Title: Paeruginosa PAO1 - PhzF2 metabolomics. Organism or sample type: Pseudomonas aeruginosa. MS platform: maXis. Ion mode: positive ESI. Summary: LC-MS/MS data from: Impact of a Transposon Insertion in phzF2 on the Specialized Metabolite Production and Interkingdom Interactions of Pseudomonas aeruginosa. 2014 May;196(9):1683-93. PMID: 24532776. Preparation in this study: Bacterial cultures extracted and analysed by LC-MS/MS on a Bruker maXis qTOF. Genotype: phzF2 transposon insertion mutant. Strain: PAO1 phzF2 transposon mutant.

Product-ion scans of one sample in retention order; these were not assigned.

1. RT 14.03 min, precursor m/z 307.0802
strong (>30%): 152.0569 136.0623
medium (5-30%): 135.0316 110.0374 97.0295 137.0624
weak (<5%): 153.0586 201.1243 268.1085 112.0779

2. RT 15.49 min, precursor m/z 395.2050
strong (>30%): 128.1069 230.1375
medium (5-30%): 120.0833 110.0575 213.1287 212.1321 215.1425 201.1210 153.1048 200.0972

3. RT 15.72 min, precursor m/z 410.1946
strong (>30%): 188.0712
medium (5-30%): 189.0743 166.0864 146.0604 182.0807 205.0956 129.1007 165.0564 229.1138 159.0927

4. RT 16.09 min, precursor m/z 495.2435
strong (>30%): 259.1152
medium (5-30%): 260.1163 171.1476 213.1618 215.1387 114.0919 185.1643 241.1529 216.1221 230.1357

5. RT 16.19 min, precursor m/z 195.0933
strong (>30%): 195.0914
medium (5-30%): 178.0638 115.0545 164.1317 107.0616 142.0316 122.0665 129.0508 151.0497 167.0732

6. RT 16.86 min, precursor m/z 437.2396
strong (>30%): 437.2349
medium (5-30%): 120.0815 188.0718 229.1580 169.0955 166.0845 170.0795 184.1037 142.0483 183.1460

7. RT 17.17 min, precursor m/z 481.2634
strong (>30%): 481.2635
medium (5-30%): 166.0898 201.1223 120.0820 219.1351 277.1301 188.0661 328.6818 323.1894 466.3174

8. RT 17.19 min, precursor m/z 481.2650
strong (>30%): 481.2624
medium (5-30%): 229.1511 227.1737 155.0844 136.0347 298.1742 263.1765 332.0253 185.0872 213.1638

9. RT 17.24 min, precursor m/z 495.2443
strong (>30%): 259.1152
medium (5-30%): 260.1176 185.1624 227.1740 357.2286 211.1143 225.1203 231.1145 143.0857 167.1026

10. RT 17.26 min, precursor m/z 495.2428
strong (>30%): 259.1155
medium (5-30%): 260.1196 227.1763 129.1072 495.2400 203.1419 233.1624 199.1792 255.1163 148.0612

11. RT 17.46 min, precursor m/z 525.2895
strong (>30%): 525.2870
medium (5-30%): 129.1006 169.0981 410.1724 283.1240 126.0933 394.6883 118.0880 209.1688 215.1393

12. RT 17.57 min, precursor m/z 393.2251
strong (>30%): 128.1074
medium (5-30%): 129.1089 212.1270 230.1418 309.1758 273.1762 112.0751 214.1000 164.1037 185.1645
